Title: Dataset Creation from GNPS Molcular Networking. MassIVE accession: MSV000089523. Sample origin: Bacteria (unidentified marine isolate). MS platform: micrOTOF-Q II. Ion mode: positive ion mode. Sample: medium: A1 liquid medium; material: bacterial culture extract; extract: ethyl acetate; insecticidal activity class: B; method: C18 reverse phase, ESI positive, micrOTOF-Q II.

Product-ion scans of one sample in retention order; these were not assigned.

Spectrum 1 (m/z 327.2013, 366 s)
strong (>30%): 96.039 97.025 98.983 105.065 107.056 110.061 117.052 129.068 130.058 131.043 143.062 266.129 268.102 279.227 282.129 285.134 295.124 299.069 305.116 309.135 311.154 325.134

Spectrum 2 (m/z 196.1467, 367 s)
strong (>30%): 98.056 122.073 124.107
medium (5-30%): 93.055 94.055 95.055 97.036 99.081 100.077 101.074 106.042 107.061 108.097 109.080 110.063 118.056 121.064 135.086 136.096 137.104 149.105 153.065

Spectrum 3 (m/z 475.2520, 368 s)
strong (>30%): 91.053 110.076 118.057 119.074 120.109 146.087 249.101 262.114 280.012 284.105 295.121 295.930 319.057 340.149 345.131 356.139 373.108 393.217 429.137 435.066 444.184 473.183

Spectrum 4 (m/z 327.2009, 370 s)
strong (>30%): 94.038 103.054 105.067 109.081 111.083 114.022 115.053 117.056 118.070 121.064 123.067 133.054 147.052 157.990 189.072 277.961 282.173 305.129 308.171 309.102 311.115 325.153

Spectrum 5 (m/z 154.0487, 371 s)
strong (>30%): 112.045 122.021
medium (5-30%): 100.004 152.104

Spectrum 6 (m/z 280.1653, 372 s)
strong (>30%): 100.071 107.046 121.062
medium (5-30%): 92.054 95.046 101.010 101.081 103.047 106.060 119.020 122.077 123.048 147.017 154.054 260.112 262.151 265.104 266.085 268.070 275.055 277.085 278.142

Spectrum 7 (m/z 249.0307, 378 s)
strong (>30%): 91.051 92.056 95.044 97.007 97.074 98.001 103.056 107.045 109.025 110.014 120.074 123.997 130.072 141.029 142.021 154.018
medium (5-30%): 126.992 128.049 139.054 139.990 143.023 235.997

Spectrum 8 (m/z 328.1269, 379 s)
strong (>30%): 96.038 98.055 103.049 105.055 107.041 112.099 131.062 133.073 142.058 149.115 185.068 259.002 264.165 265.105 267.061 283.128 297.126 300.088 308.173 313.110 316.014 326.143

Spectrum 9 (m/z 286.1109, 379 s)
strong (>30%): 269.130
medium (5-30%): 44.984 103.056 110.065 111.028 113.029 116.048 130.012 146.062 251.127 253.097 266.097 270.120 271.113 286.111
weak (<5%): 107.052 112.111 140.041 181.074 251.000 254.139 267.209

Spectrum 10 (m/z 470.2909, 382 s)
strong (>30%): 130.065
medium (5-30%): 114.076 124.106 126.128 136.111 153.137 227.134 291.238
weak (<5%): 86.055 96.044 103.053 110.063 131.070 181.079 199.139 228.147 244.102 293.111 334.115 436.208 468.223

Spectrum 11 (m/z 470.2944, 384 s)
strong (>30%): 130.065
medium (5-30%): 96.046 114.079 124.108 131.067 136.107 181.074 181.134 227.140 468.195
weak (<5%): 87.091 98.052 113.085 115.104 153.151 154.065 244.112 291.234 317.093 324.128 368.191 453.228

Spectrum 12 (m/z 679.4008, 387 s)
strong (>30%): 181.140 453.263 454.275
medium (5-30%): 119.064 287.133 290.103 325.062 331.117 345.094 380.094 433.085 437.158 452.170 453.032 454.149 455.107 455.271 456.214 490.181 507.172 513.161 675.205

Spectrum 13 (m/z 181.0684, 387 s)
strong (>30%): 103.051 121.063
medium (5-30%): 91.049 93.066 104.053 122.068
weak (<5%): 92.051

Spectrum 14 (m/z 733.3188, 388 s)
strong (>30%): 506.179 507.187
medium (5-30%): 281.062 299.068 348.096 463.132 505.178 508.184 509.189 524.191 525.198 548.208
weak (<5%): 322.081 341.068 342.062 365.101 461.179 504.179 526.204 549.211

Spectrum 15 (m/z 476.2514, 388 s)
strong (>30%): 130.036 249.120
medium (5-30%): 91.050 92.059 99.001 111.056 118.054 125.004 137.034 141.035 249.015 250.127 273.121 279.109 283.147 290.153 291.150 300.132 305.098 346.117 352.105 394.888

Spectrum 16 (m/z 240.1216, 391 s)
strong (>30%): 127.056 154.066 155.062 181.074
medium (5-30%): 103.045 115.053 117.059 128.048 130.065 145.063 146.060 153.057 156.066 179.055 182.080
weak (<5%): 101.028 108.040 116.050 121.055 126.044 129.056 180.076

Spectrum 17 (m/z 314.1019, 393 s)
strong (>30%): 254.080 255.087
medium (5-30%): 97.054 128.048 256.085 267.120 270.119 295.111 297.198 298.113 312.123
weak (<5%): 117.062 122.025 132.042 145.073 164.091 171.100 257.089 268.080 281.147 283.140 299.149

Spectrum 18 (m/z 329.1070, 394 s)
strong (>30%): 92.053 104.048 107.053 110.065 121.082 122.069 123.072 124.083 165.132 266.029 271.081 281.101 327.142
medium (5-30%): 113.042 121.029 157.075 279.045 282.197 299.091 303.160 309.111 310.119

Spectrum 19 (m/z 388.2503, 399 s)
strong (>30%): 371.228
medium (5-30%): 133.086 134.095 283.168 309.179 327.194 370.105 372.130 372.225 373.223 386.150
weak (<5%): 102.102 111.046 122.026 125.065 131.065 177.107 281.119 337.110 355.237 357.113 362.040

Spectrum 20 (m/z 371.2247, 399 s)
strong (>30%): 97.071 98.065 102.138 112.103 122.054 123.075 128.962 214.083 264.114 268.128 278.115 287.020 307.099 310.128 311.131 315.037 341.116 344.136 345.200 352.100 353.171 369.121

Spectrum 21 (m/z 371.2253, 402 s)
strong (>30%): 96.074 109.068 111.068 123.063 130.063 266.073 277.181 307.164 326.134 338.107 339.104 352.142 354.104 354.189 356.125 367.070 369.163
medium (5-30%): 108.091 110.058 310.101 330.106 335.124

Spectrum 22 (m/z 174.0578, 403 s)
strong (>30%): 101.038 102.040 103.050 105.040 129.056 130.059 145.080
medium (5-30%): 70.066 91.048 117.028 119.048 127.994 145.904 153.813 155.054 157.057 159.094

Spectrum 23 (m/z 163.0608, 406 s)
strong (>30%): 105.071
medium (5-30%): 102.040 103.051 104.042 106.073 143.033
weak (<5%): 139.884

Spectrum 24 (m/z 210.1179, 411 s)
strong (>30%): 91.050 119.047 151.075
medium (5-30%): 92.054 95.045 107.049 108.059 136.051 152.079
weak (<5%): 120.054

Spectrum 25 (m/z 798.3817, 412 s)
strong (>30%): 261.122
medium (5-30%): 120.080 262.126 521.234 522.237 540.160
weak (<5%): 263.128 283.106 523.237 541.171

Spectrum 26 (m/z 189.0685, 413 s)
strong (>30%): 89.033 116.047
medium (5-30%): 90.043 94.063 95.048 97.063 104.051 107.053 115.043 117.046 119.050 129.050 144.045 147.088 172.042
weak (<5%): 92.037 102.051 105.056 118.059 128.047 134.073 153.015

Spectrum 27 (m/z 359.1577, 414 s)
strong (>30%): 359.159
medium (5-30%): 110.061 267.107 357.178
weak (<5%): 113.035 144.078 182.077 235.159 249.104 261.122 263.079 268.102 297.225 298.095 301.139 312.128 315.044 317.055 323.140 333.041 339.170 340.195

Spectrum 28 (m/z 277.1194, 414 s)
strong (>30%): 277.117
medium (5-30%): 88.064 94.045 103.066 105.064 107.041 111.067 115.055 117.061 118.037 120.055 121.079 123.077 134.004 134.065 136.074 243.101 259.040 259.156 261.154 262.082 275.088

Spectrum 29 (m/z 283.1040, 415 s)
strong (>30%): 267.111
medium (5-30%): 92.065 94.059 95.054 103.055 107.049 112.104 113.101 117.057 119.058 123.063 129.098 132.065 140.038 155.080 182.076 223.119 250.109 254.092 264.113 265.081 268.115

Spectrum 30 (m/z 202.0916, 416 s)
strong (>30%): 115.052 117.056 130.062 143.072
medium (5-30%): 89.033 102.042 103.053 104.049 116.059 118.063 131.067 132.080 142.068 160.080
weak (<5%): 95.052 105.068 115.979 122.065 123.077 135.047 141.072 154.036

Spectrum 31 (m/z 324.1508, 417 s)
strong (>30%): 262.115 288.137 306.143
medium (5-30%): 94.059 106.025 119.062 120.070 130.058 247.107 250.089 260.141 261.171 263.120 264.117 277.215 280.120 281.115 289.134 290.123 307.136 308.136 322.159

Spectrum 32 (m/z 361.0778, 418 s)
strong (>30%): 110.069 123.074 124.086 359.163
medium (5-30%): 95.053 107.058 110.996 125.057 137.054 156.091 167.080 188.115 199.147 261.123 272.078 293.099 301.087 315.042 315.147 321.085 341.157 342.162

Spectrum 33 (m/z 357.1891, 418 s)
strong (>30%): 357.184
medium (5-30%): 91.049 100.068 108.050 111.058 115.040 120.072 159.080 249.106 252.127 267.109 271.165 277.103 299.094 306.141 310.119 338.138 339.194 340.175 341.118 355.130 355.280

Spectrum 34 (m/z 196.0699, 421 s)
strong (>30%): 94.061 122.059
medium (5-30%): 93.054 95.066 106.051 107.059 108.061 109.036 118.064 121.049 123.062 124.110 134.075 135.084 148.060 196.071
weak (<5%): 81.034 91.041 99.057 104.060 111.054 119.087

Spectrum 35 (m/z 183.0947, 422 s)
strong (>30%): 115.053
medium (5-30%): 116.054 140.049 141.056 183.093
weak (<5%): 114.043 128.058

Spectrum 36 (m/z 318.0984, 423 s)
strong (>30%): 303.073 318.100
medium (5-30%): 304.079 316.116
weak (<5%): 105.056 107.048 122.026 132.078 266.145 271.082 277.159 283.113 284.107 286.086 288.115 301.109 308.974 316.355

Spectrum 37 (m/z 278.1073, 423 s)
strong (>30%): 107.048
medium (5-30%): 91.050 105.075 108.052 109.057 117.079 118.062 119.068 121.058 123.070 127.033 128.041 130.063 136.072 137.043 159.054 232.116 260.097 261.067 262.132 276.081 278.106

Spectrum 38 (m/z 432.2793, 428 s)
strong (>30%): 415.253
medium (5-30%): 133.098 309.189 311.090 327.195 371.225 416.255
weak (<5%): 283.175 297.134 430.156

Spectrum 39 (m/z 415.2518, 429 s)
strong (>30%): 91.045 103.053 128.056 151.044 152.057 157.083 158.051 159.065 258.874 271.110 273.101 278.160 327.138 357.132 367.320 377.742 385.165 398.128 399.103 399.199 413.145 413.244

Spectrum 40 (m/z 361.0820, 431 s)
strong (>30%): 110.071 123.078 124.085
medium (5-30%): 107.058 111.067 282.111 361.085
weak (<5%): 122.071 125.088 281.101 294.120

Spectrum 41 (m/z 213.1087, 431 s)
strong (>30%): 115.053
medium (5-30%): 116.056 140.049 141.056 195.094
weak (<5%): 113.038 167.069

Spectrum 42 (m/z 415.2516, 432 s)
strong (>30%): 95.091 108.051 109.084 114.050 130.065 133.069 144.084 148.068 157.100 159.060 260.035 271.172 275.089 279.075 285.042 313.076 349.085 382.179 385.106 396.174 399.149 413.115

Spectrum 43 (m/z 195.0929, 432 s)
strong (>30%): 91.046 115.057 117.042
medium (5-30%): 101.036 103.046 113.034 114.049 116.054 119.061 125.066 126.046 127.039 128.066 130.067 132.074 135.059 137.060 141.049 151.055 153.101 168.130 179.045

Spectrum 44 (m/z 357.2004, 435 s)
strong (>30%): 339.192 357.203
medium (5-30%): 84.049 100.107 110.064 128.070 144.082 164.093 327.089 340.208 355.178
weak (<5%): 130.064 139.126 156.132 181.102 248.131 255.080 272.094 273.109 278.140 322.230 341.020

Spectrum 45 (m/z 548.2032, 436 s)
strong (>30%): 120.072 122.104 135.093 283.091 285.096 288.090 289.120 310.117 312.140 333.041 375.097 517.765 530.243 531.234 546.215
medium (5-30%): 91.055 107.079 121.067 134.060 309.125 315.033 471.119

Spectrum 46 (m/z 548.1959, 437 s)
strong (>30%): 130.069 284.105 288.121 291.120 291.242 333.038 366.085 530.249 546.212
medium (5-30%): 103.061 112.032 138.040 185.075 261.126 289.105 290.106 306.030 316.135 329.105 357.065 532.267 546.344

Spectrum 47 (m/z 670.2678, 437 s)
strong (>30%): 261.113 262.128 280.095 341.110 410.143 412.148 583.210
medium (5-30%): 120.088 279.102 317.081 318.066 322.140 335.085 339.110 362.029 371.102 399.717 409.139 412.009 431.052 550.118 590.058

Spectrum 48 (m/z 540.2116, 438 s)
strong (>30%): 283.107
medium (5-30%): 114.080 120.079 261.120 277.155 280.090 281.121 282.094 301.116
weak (<5%): 105.070 107.073 170.081 263.134 282.826 297.096 309.192 339.068 353.098 358.266 378.108 409.169 488.126

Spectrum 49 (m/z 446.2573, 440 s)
strong (>30%): 103.042 104.048 114.051 117.052 120.075 174.173 261.161 278.159 287.110 289.157 309.092 316.118 333.141 343.183 351.092 369.105 376.148 383.212 413.120 428.974 429.241 444.202

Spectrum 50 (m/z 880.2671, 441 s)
strong (>30%): 333.054 356.069 361.051 362.056 374.089 402.060 611.177 639.210 772.394
medium (5-30%): 290.055 317.055 334.054 341.054 353.142 427.096 469.114 576.206 577.110 592.185 622.156 623.171 848.126

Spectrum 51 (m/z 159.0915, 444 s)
strong (>30%): 98.088 103.051 116.103 129.036 130.055
medium (5-30%): 115.043 131.075 144.886

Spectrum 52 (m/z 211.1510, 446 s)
strong (>30%): 98.055 114.091
medium (5-30%): 91.047 97.071 110.057 115.058 137.070 138.128 139.131 153.061 154.093 155.071 155.156 183.149
weak (<5%): 94.054 99.087 107.056 108.077 109.060 112.030 140.055 149.099

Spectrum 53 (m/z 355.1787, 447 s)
strong (>30%): 95.050 284.126 309.177 319.167 353.147
medium (5-30%): 97.030 99.041 107.069 121.045 252.080 263.198 270.068 271.102 278.129 288.120 291.128 299.106 307.154 311.103 312.060 339.102 339.227

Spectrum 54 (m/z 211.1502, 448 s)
strong (>30%): 98.052 114.091 138.126 154.073
medium (5-30%): 94.059 96.042 97.051 108.078 109.084 110.064 112.027 115.059 125.072 126.070 127.085 137.068 139.128 153.067 155.079 155.153 183.150
weak (<5%): 141.066

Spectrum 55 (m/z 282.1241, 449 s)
strong (>30%): 262.093
medium (5-30%): 103.056 104.052 107.045 115.021 116.067 118.070 120.079 123.064 129.061 131.062 131.120 141.068 143.071 146.059 167.073 263.092 265.133 266.139 267.111 278.116 280.102

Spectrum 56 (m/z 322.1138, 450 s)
strong (>30%): 93.052 95.046 99.053 100.079 108.096 116.063 117.065 122.055 130.074 134.058 140.084 250.122 251.109 274.122 276.173 277.144 289.146 291.085 304.143 307.081 309.138 320.156

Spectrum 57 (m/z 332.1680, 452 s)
strong (>30%): 264.109 332.167
medium (5-30%): 150.072 265.109
weak (<5%): 121.040 128.052 162.073 273.134 314.140 330.103

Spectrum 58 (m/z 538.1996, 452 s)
strong (>30%): 110.052 267.083 284.139 300.135 309.079 310.093 311.062 324.110 328.134 329.076 331.103 465.199 492.204 493.202 510.213 519.165 535.183 536.236
medium (5-30%): 119.050 326.073 378.174 474.158

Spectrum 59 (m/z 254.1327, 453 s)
strong (>30%): 103.055 115.054 121.063 127.051 128.048 154.063 155.062 179.060 181.078
medium (5-30%): 91.047 95.024 95.061 96.078 110.070 111.039 119.060 131.066 132.075 134.079 140.094 170.068 205.034

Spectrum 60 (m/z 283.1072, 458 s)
strong (>30%): 267.111
medium (5-30%): 91.045 95.016 98.008 105.067 107.048 108.039 113.965 117.061 120.058 121.064 129.070 130.074 140.046 144.081 147.090 162.091 171.062 265.086 266.058 266.175 281.139

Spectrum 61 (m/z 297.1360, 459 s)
strong (>30%): 297.133
medium (5-30%): 103.056 113.068 117.054 125.071 128.048 145.075 146.074 153.073 272.128 280.103 282.133
weak (<5%): 109.011 110.059 111.058 136.033 155.090 268.111 272.319 278.132 294.793 295.177

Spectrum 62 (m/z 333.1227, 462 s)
strong (>30%): 118.063 130.062 264.106 315.108
medium (5-30%): 91.047 93.065 97.062 115.057 116.049 117.050 121.075 131.073 158.063 159.063 265.114 272.120 289.124 314.134 316.115 317.115 331.163
weak (<5%): 275.096

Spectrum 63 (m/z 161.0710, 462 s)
strong (>30%): 92.035 95.040 108.043 134.052
medium (5-30%): 104.048 106.065 107.040 109.038 115.051 119.058 121.042 133.109
